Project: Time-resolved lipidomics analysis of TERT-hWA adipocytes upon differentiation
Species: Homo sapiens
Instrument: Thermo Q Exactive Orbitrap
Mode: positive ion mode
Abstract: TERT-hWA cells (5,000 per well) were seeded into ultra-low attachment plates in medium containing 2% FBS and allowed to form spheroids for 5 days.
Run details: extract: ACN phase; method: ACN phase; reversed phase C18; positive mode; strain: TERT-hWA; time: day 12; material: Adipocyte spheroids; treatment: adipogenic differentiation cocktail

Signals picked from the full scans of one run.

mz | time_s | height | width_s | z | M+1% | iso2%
708.8208 | 368 | 5.9e4 | 286 | - | - | -
955.5708 | 368 | 5.0e4 | 14 | - | - | -
371.1014 | 368 | 4.9e4 | 56 | - | - | -
461.3090 | 368 | 4.2e4 | 48 | - | - | -
272.9448 | 368 | 3.0e4 | 19 | - | - | -
276.1807 | 368 | 3.0e4 | 38 | - | - | -
252.1811 | 368 | 2.8e4 | 45 | - | - | -
519.3605 | 371 | 1.5e5 | 54 | 1 | 38 | -
547.4110 | 371 | 4.5e4 | 43 | - | - | -
766.7789 | 371 | 4.3e4 | 301 | - | - | -
482.3245 | 371 | 4.2e4 | 35 | - | - | -
462.1470 | 371 | 3.0e4 | 43 | - | - | -
538.1453 | 374 | 1.8e5 | 46 | 1 | 54 | 36
730.2453 | 374 | 9.9e4 | 11 | - | - | -
698.7922 | 374 | 5.6e4 | 366 | - | - | -
428.8389 | 374 | 4.4e4 | 310 | - | - | -
886.7692 | 374 | 3.3e4 | 59 | - | - | -
964.7845 | 374 | 2.7e4 | 29 | - | - | -
962.6355 | 376 | 1.5e5 | 19 | 1 | 64 | 32
967.5914 | 376 | 1.1e5 | 19 | 1 | 74 | -
688.7636 | 376 | 3.7e4 | 29 | - | - | -
832.5786 | 376 | 3.4e4 | 37 | - | - | -
606.7878 | 376 | 3.0e4 | 64 | - | - | -
684.5628 | 379 | 9.4e4 | 11 | - | - | -
990.6679 | 379 | 5.8e4 | 19 | 1 | 67 | -
536.4526 | 379 | 2.8e4 | 35 | - | - | -
317.8858 | 382 | 3.7e4 | 269 | - | - | -
640.5365 | 384 | 1.0e5 | 11 | - | - | -
748.5490 | 384 | 6.8e4 | 19 | - | - | -
746.5340 | 384 | 4.9e4 | 13 | - | - | -
330.1703 | 384 | 3.1e4 | 42 | - | - | -
301.9005 | 387 | 4.5e4 | 396 | - | - | -
834.7659 | 387 | 3.7e4 | 56 | - | - | -
564.8152 | 387 | 3.1e4 | 29 | - | - | -
318.2278 | 390 | 5.8e4 | 493 | - | - | -
531.3113 | 392 | 1.6e5 | 11 | - | - | -
596.5101 | 392 | 8.8e4 | 11 | - | - | -
399.1781 | 392 | 3.4e4 | 51 | - | - | -
278.2693 | 395 | 3.4e4 | 88 | - | - | -
442.3319 | 397 | 1.7e5 | 45 | 1 | 43 | -
470.3637 | 397 | 1.5e5 | 40 | 1 | 36 | -
425.3056 | 397 | 1.2e5 | 45 | 1 | 30 | -
427.8470 | 397 | 3.3e4 | 144 | - | - | -
323.1468 | 397 | 3.3e4 | 42 | - | - | -
563.8215 | 397 | 2.9e4 | 16 | - | - | -
400.2331 | 397 | 2.6e4 | 24 | - | - | -
271.0330 | 400 | 6.2e4 | 235 | - | - | -
635.8797 | 400 | 2.5e4 | 19 | - | - | -
552.4841 | 403 | 8.0e4 | 19 | - | - | -
573.8505 | 403 | 6.1e4 | 315 | - | - | -
312.2530 | 403 | 4.8e4 | 382 | - | - | -
844.7950 | 403 | 3.4e4 | 72 | - | - | -
337.2349 | 403 | 3.3e4 | 69 | - | - | -
326.2541 | 403 | 2.9e4 | 48 | - | - | -
259.2053 | 403 | 2.8e4 | 16 | - | - | -
377.3268 | 405 | 3.0e4 | 53 | - | - | -
330.3006 | 408 | 2.9e4 | 13 | - | - | -
330.2281 | 408 | 2.8e4 | 50 | - | - | -
368.8719 | 408 | 2.6e4 | 45 | - | - | -
508.4579 | 411 | 9.5e4 | 16 | - | - | -
480.3961 | 411 | 3.5e4 | 32 | - | - | -
366.2641 | 411 | 3.1e4 | 24 | - | - | -
356.3527 | 411 | 3.0e4 | 40 | - | - | -
369.1890 | 411 | 2.9e4 | 16 | - | - | -
326.2688 | 411 | 2.7e4 | 58 | - | - | -
529.4008 | 411 | 2.5e4 | 24 | - | - | -
334.2226 | 413 | 6.6e4 | 1025 | - | - | -
776.5799 | 413 | 6.1e4 | 21 | - | - | -
404.2647 | 413 | 3.8e4 | 229 | - | - | -
352.1031 | 413 | 3.1e4 | 160 | - | - | -
471.2879 | 416 | 1.5e5 | 37 | 1 | 28 | -
798.5136 | 416 | 1.5e5 | 11 | - | - | -
547.4727 | 416 | 5.7e4 | 11 | - | - | -
323.1905 | 416 | 3.1e4 | 19 | - | - | -
319.2848 | 416 | 2.8e4 | 19 | - | - | -
618.4524 | 419 | 7.1e4 | 11 | - | - | -
464.4315 | 421 | 9.1e4 | 21 | - | - | -
509.3254 | 421 | 5.1e4 | 27 | - | - | -
407.3345 | 421 | 2.7e4 | 19 | - | - | -
436.8708 | 424 | 1.7e5 | 369 | - | - | -
516.4268 | 424 | 1.7e5 | 29 | 1 | 37 | -
488.3952 | 424 | 1.6e5 | 32 | 1 | 30 | 20
493.3507 | 424 | 1.3e5 | 29 | 1 | 28 | -
326.3420 | 424 | 1.0e5 | 53 | - | - | -
437.8754 | 424 | 8.4e4 | 291 | - | - | -
276.2172 | 424 | 4.1e4 | 262 | - | - | -
292.2121 | 424 | 3.6e4 | 83 | - | - | -
272.9450 | 424 | 3.2e4 | 37 | - | - | -
252.9974 | 424 | 3.1e4 | 88 | - | - | -
330.1915 | 424 | 2.7e4 | 35 | - | - | -
504.8590 | 427 | 1.4e5 | 318 | - | - | -
350.2176 | 427 | 5.3e4 | 366 | - | - | -
332.9158 | 427 | 4.6e4 | 267 | - | - | -
406.2442 | 427 | 4.0e4 | 187 | - | - | -
340.2119 | 427 | 3.7e4 | 29 | - | - | -
320.2435 | 427 | 3.4e4 | 61 | - | - | -
445.3314 | 427 | 3.1e4 | 19 | - | - | -
392.2656 | 427 | 3.1e4 | 61 | - | - | -
314.2325 | 427 | 3.0e4 | 32 | - | - | -
374.2540 | 427 | 2.9e4 | 56 | - | - | -
